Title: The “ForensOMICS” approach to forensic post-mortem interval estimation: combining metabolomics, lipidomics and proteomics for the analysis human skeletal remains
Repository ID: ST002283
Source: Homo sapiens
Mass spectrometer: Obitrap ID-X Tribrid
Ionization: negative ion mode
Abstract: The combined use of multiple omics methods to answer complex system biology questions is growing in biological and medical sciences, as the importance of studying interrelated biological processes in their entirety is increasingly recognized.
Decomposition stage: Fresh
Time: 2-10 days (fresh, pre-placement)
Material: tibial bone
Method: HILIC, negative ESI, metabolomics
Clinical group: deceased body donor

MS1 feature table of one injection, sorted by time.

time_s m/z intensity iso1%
485 571.495 9.6e4 38
485 696.505 5.0e4 -
485 618.444 4.5e4 -
485 695.501 4.3e4 -
485 891.677 3.8e4 66
485 395.907 3.1e4 -
485 750.541 1.4e5 43
485 509.350 1.1e5 -
485 735.576 8.0e4 51
485 598.514 7.4e4 40
485 863.622 3.7e4 82
485 818.529 3.2e4 -
485 654.565 3.2e4 -
486 937.691 3.3e4 76
486 947.714 1.3e5 -
486 628.550 6.6e4 45
486 466.301 6.1e4 -
486 877.551 3.3e4 86
487 700.526 1.2e5 44
487 750.593 4.3e4 -
487 845.415 2.9e4 -
487 761.591 1.2e5 56
487 649.371 4.8e4 -
487 500.850 3.3e4 -
487 756.544 3.0e4 -
488 374.905 9.0e4 -
488 708.824 4.9e4 -
488 722.406 4.7e4 -
488 702.807 2.9e4 -
489 749.590 9.2e4 -
489 646.853 4.8e4 -
489 772.374 4.6e4 -
489 830.536 3.0e4 -
489 574.847 2.9e4 -
489 948.718 8.2e4 -
489 1165.256 7.9e4 70
489 675.388 6.9e4 -
489 1192.275 6.9e4 69
489 991.651 4.9e4 55
489 600.510 4.5e4 -
